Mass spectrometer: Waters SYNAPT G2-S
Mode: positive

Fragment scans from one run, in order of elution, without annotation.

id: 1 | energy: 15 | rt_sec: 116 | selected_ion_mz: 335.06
m/z        Abund (%)
78.98      9
79.05      22
116.99     6
120.93     10
122.94     32
124.95     7
136.96     8
138.94     100
139.94     10
140.95     10
146.94     9
156.95     31
159.03     42
162.97     31
164.95     26
165.95     6
174.97     9
178.97     12
188.98     6
190.96     45
194.96     14
200.98     23
202.96     14
218.99     80
219.99     18
261.03     71
262.04     15
263.04     7
//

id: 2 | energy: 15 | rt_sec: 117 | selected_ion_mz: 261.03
m/z        Abund (%)
71.93      19
78.98      18
104.94     38
105.82     12
108.05     12
122.94     100
123.94     43
133.98     17
134.95     28
138.94     48
139.94     14
146.95     19
146.98     15
153.99     18
154.01     15
159.03     12
159.06     16
162.91     29
162.97     26
166.93     17
176.95     17
177.98     17
186.99     15
188.99     23
190.96     14
200.98     14
210.08     17
223.06     21
//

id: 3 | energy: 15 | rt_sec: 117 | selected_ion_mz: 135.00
m/z        Abund (%)
106.73     25
135.00     100
//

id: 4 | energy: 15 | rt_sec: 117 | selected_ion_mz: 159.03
m/z        Abund (%)
69.32      8
78.98      16
85.00      39
87.02      37
89.00      27
97.00      7
101.00     22
103.98     16
111.02     9
112.99     4
113.00     27
115.01     21
115.04     9
115.20     9
116.99     58
118.98     9
123.17     9
128.04     11
129.02     7
130.03     9
131.00     100
140.72     8
142.02     19
159.03     20
//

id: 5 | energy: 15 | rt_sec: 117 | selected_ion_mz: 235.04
m/z        Abund (%)
79.10      37
103.02     13
106.93     9
119.38     12
120.93     10
122.94     21
124.09     20
138.94     100
139.93     42
139.94     11
142.60     37
154.06     13
162.97     13
164.95     54
165.05     9
166.93     14
170.30     11
188.52     10
194.95     10
235.03     9
235.04     44
//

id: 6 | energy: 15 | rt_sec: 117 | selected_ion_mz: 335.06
m/z        Abund (%)
81.06      11
116.99     7
122.95     26
138.94     100
139.94     6
140.95     8
146.98     6
156.95     22
157.95     12
159.03     14
162.97     27
164.95     37
165.95     7
176.95     6
176.99     9
180.98     7
188.98     6
190.96     25
194.95     15
200.98     9
200.99     6
201.98     7
202.96     11
218.99     48
219.99     7
220.97     11
261.03     43
335.06     12
//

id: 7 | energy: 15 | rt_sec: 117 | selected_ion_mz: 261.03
m/z        Abund (%)
63.21      100
81.04      9
104.99     4
106.95     4
109.06     8
122.95     26
125.10     4
131.65     4
132.97     4
133.34     4
136.96     5
140.95     9
140.96     4
148.07     4
148.95     4
154.03     4
156.94     10
156.95     4
158.33     4
172.96     5
176.09     8
178.97     6
180.98     5
188.99     4
217.01     5
218.99     9
246.11     10
261.04     7
//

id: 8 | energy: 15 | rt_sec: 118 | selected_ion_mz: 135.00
m/z        Abund (%)
78.98      51
104.99     100
105.99     70
107.26     33
119.97     93
135.00     56
135.34     39
//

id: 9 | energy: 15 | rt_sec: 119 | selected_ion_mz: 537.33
m/z        Abund (%)
369.17     1
376.38     1
495.20     1
515.94     1
523.37     1
537.33     100
//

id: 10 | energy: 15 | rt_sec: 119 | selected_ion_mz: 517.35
m/z        Abund (%)
55.01      40
57.02      9
74.03      13
87.02      14
89.00      50
89.03      10
90.00      9
115.01     100
116.01     18
116.02     18
117.01     10
143.01     16
144.01     22
161.01     9
167.02     11
178.03     12
184.03     16
185.02     10
237.00     9
272.11     8
308.03     9
313.20     18
319.60     20
327.04     12
330.66     24
343.01     15
403.00     9
517.32     10
//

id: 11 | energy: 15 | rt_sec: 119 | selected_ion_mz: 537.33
m/z        Abund (%)
327.04     1
328.05     1
371.28     1
384.10     1
384.42     1
439.16     1
440.16     1
492.77     1
495.20     1
507.07     1
523.15     2
523.37     1
537.33     100
//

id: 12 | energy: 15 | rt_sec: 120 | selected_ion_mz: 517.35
m/z        Abund (%)
73.01      21
87.02      34
89.00      86
91.00      38
104.99     27
115.01     13
115.01     18
116.01     52
117.01     14
121.09     16
133.02     15
143.00     100
145.00     47
145.01     32
204.07     28
209.09     14
235.03     12
237.00     25
252.83     13
307.00     12
348.33     33
353.19     34
363.14     17
367.11     20
387.15     55
407.13     20
482.73     30
501.33     22
//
